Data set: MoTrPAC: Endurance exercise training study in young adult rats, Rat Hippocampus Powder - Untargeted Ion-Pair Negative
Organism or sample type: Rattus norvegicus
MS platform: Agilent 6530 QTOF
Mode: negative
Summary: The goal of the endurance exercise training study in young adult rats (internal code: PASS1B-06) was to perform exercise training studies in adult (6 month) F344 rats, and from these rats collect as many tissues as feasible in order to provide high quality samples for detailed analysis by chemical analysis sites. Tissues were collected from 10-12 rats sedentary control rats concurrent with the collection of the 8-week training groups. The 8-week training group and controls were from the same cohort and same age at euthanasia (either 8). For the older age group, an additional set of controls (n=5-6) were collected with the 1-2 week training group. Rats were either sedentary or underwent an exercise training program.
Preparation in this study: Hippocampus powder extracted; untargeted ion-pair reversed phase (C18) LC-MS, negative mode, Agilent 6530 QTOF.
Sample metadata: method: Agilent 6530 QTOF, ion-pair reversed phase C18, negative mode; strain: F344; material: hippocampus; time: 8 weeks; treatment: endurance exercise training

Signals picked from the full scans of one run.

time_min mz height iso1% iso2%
0.13 516.954 1.8e3 - -
0.22 634.923 9.4e2 - -
0.27 626.877 1.1e3 - -
0.28 698.945 1.1e3 - -
0.28 658.946 9.1e2 - -
0.30 596.958 1.0e3 - -
0.32 652.901 9.4e2 - -
0.35 510.937 1.1e3 - -
0.35 734.897 9.7e2 - -
0.42 432.953 9.3e2 - -
0.43 532.924 1.1e3 - -
0.45 638.967 1.1e3 - -
0.47 614.919 1.1e3 - -
0.52 476.964 1.0e3 - -
0.52 536.916 9.8e2 - -
0.55 694.904 1.1e3 - -
0.57 574.953 1.1e3 - -
0.57 1155.976 1.1e3 - -
0.58 558.963 9.4e2 - -
0.63 1038.933 1.3e3 - -
0.63 638.971 1.0e3 - -
0.65 714.951 9.7e2 - -
0.67 552.883 9.7e2 - -
0.68 618.921 1.0e3 - -
0.68 522.972 9.9e2 - -
0.70 498.984 2.1e3 - -
0.70 456.995 1.1e3 - -
0.70 716.928 9.1e2 - -
0.72 556.971 1.8e3 - -
0.73 696.924 9.7e2 - -
0.73 710.869 9.1e2 - -
0.75 1037.931 2.7e3 - -
0.77 698.948 1.1e3 - -
0.78 374.991 9.3e2 - -
0.80 610.908 9.0e2 - -
0.81 116.929 2.3e3 - -
0.83 604.970 9.1e2 - -
0.86 618.923 1.1e3 - -
0.90 658.942 1.1e3 - -
0.91 574.962 1.1e3 - -
0.91 440.968 9.3e2 - -
1.00 620.995 3.1e3 - -
1.00 704.981 2.5e3 - -
1.01 816.945 1.8e3 - -
1.06 840.996 3.9e3 - -
1.06 954.955 3.7e3 - -
1.06 758.987 3.7e3 - -
1.06 1052.938 3.2e3 - -
1.08 1050.938 4.2e3 - -
1.08 856.971 3.8e3 - -
1.08 774.963 3.6e3 - -
1.08 968.932 3.0e3 - -
1.08 577.999 2.3e3 - -
1.10 381.031 4.2e3 - -
1.10 846.007 3.9e3 - -
1.10 283.047 3.7e3 - -
1.10 480.018 3.3e3 - -
1.10 397.005 3.1e3 - -
1.10 970.927 2.8e3 - -
1.10 690.954 2.7e3 - -
1.10 1151.925 2.1e3 102 -
1.11 1195.917 4.2e3 - -
1.11 1115.936 4.0e3 - -
1.11 1039.911 3.7e3 63 -
1.11 159.001 3.6e3 - -
1.11 983.936 3.6e3 74 -
1.11 911.042 3.6e3 - -
1.11 1015.950 3.5e3 - -
1.11 1197.932 3.5e3 - -
1.11 1124.854 3.1e3 - -
1.11 863.995 3.1e3 - -
1.11 1047.904 3.0e3 - -
1.11 1181.403 2.8e3 97 -
1.11 913.915 2.7e3 - -
1.11 1124.425 2.5e3 - -
1.11 299.022 2.5e3 - -
1.11 934.942 2.5e3 - -
1.11 1011.904 2.5e3 - -
1.11 748.899 2.4e3 - -
1.11 1196.422 2.1e3 - -
1.11 1165.933 2.0e3 - -
1.11 845.880 2.0e3 - -
1.13 1178.901 4.3e3 - -
1.13 1107.008 4.3e3 - -
1.13 1137.900 4.2e3 - -
1.13 942.863 4.1e3 - -
1.13 1049.901 3.9e3 - -
1.13 1033.931 3.8e3 - -
1.13 1048.897 3.7e3 - -
1.13 1172.415 3.6e3 - -
1.13 1097.890 3.5e3 - -
1.13 982.936 3.3e3 - -
1.13 1114.434 3.3e3 101 -
1.13 1122.423 3.2e3 - -
1.13 1090.410 3.2e3 - -
1.13 1041.416 3.1e3 - -
1.13 1179.405 2.9e3 - -
1.13 1066.443 2.7e3 - -
1.13 1032.427 2.7e3 - -
1.13 846.881 2.3e3 - -
1.13 1065.447 2.1e3 - -
1.13 1017.452 1.9e3 - -
1.13 1181.954 1.8e3 - -
1.13 1099.942 1.6e3 - -
1.18 731.048 3.9e3 - -
1.23 325.126 4.2e3 - -
1.23 565.135 3.8e3 - -
1.23 308.033 2.8e3 - -
1.23 242.080 2.0e3 - -
1.23 316.116 1.4e3 - -
1.25 669.094 3.8e3 - -
1.25 410.128 3.8e3 - -
1.25 271.005 2.6e3 - -
1.25 653.120 2.3e3 - -
1.26 660.157 3.6e3 - -
1.26 459.141 2.7e3 - -
1.26 537.007 2.5e3 - -
1.26 591.091 2.4e3 - -
1.26 1141.261 1.9e3 - -
1.26 1186.271 1.6e3 - -
1.28 464.079 1.5e3 - -
1.28 993.307 9.7e2 - -
1.30 726.217 4.3e3 - -
1.30 364.092 1.9e3 - -
1.30 664.300 1.2e3 - -
1.31 601.202 3.3e3 - -
1.31 513.161 2.9e3 - -
1.31 1163.466 2.6e3 54 -
1.31 470.133 2.1e3 - -
1.31 863.341 1.3e3 - -
1.33 1073.394 4.3e3 47 34
1.33 669.340 2.2e3 - -
1.33 738.326 1.8e3 - -
1.33 664.213 1.5e3 - -
1.33 1193.617 1.5e3 - -
1.33 1125.480 1.4e3 - -
1.33 686.237 1.2e3 - -
1.33 800.407 1.2e3 - -
1.33 869.395 1.2e3 - -
1.33 1063.474 1.1e3 - -
1.33 1057.418 9.4e2 - -
1.35 1079.449 2.6e3 - -
1.35 407.200 2.2e3 - -
1.35 676.322 1.3e3 - -
1.35 476.188 1.1e3 - -
1.35 801.338 1.1e3 - -
1.36 589.262 3.9e3 - -
1.36 1045.009 2.9e3 26 -
1.36 452.138 2.3e3 - -
1.36 283.114 1.7e3 - -
1.36 692.291 1.4e3 - -
1.36 670.266 1.2e3 - -
1.36 539.197 1.2e3 - -
1.36 790.229 1.1e3 - -
1.40 307.074 4.2e3 - -
1.40 569.212 3.2e3 - -
1.40 196.029 1.1e3 - -
1.40 1188.575 9.2e2 - -
1.41 716.286 4.2e3 - -
1.41 857.304 3.5e3 - -
1.41 768.282 3.0e3 - -
1.41 720.181 2.6e3 - -
1.41 1040.370 2.5e3 - -
1.41 271.082 1.9e3 - -
1.41 951.348 1.2e3 - -
1.43 637.213 3.6e3 32 -
1.43 867.254 3.6e3 - -
1.43 543.171 3.1e3 - -
1.43 553.120 2.9e3 - -
1.43 1008.274 2.7e3 - -
1.43 889.234 2.5e3 40 -
1.43 909.301 2.4e3 - -
1.43 684.189 2.3e3 - -
1.43 748.216 2.1e3 - -
1.43 879.285 1.8e3 - -
1.43 847.189 1.7e3 - -
1.43 931.282 1.5e3 - -
1.43 678.132 1.4e3 - -
1.43 575.099 1.3e3 - -
1.43 1092.363 1.3e3 - -
1.43 1129.396 1.0e3 - -
1.45 758.167 3.6e3 - -
1.45 694.139 3.4e3 - -
1.45 835.158 3.1e3 - -
1.45 422.051 3.0e3 - -
1.45 617.149 2.4e3 - -
1.45 1030.252 2.3e3 - -
1.45 1050.319 2.1e3 - -
1.45 774.138 1.8e3 - -
1.45 905.203 1.8e3 - -
1.45 1014.127 1.8e3 - -
1.45 988.210 1.7e3 - -
1.45 1149.290 1.5e3 - -
1.45 1191.340 1.5e3 - -
1.45 633.119 1.4e3 - -
1.45 754.073 1.1e3 - -
1.45 1187.249 1.1e3 - -
1.45 819.152 1.1e3 - -
1.45 434.084 1.0e3 - -
1.45 927.188 1.0e3 - -
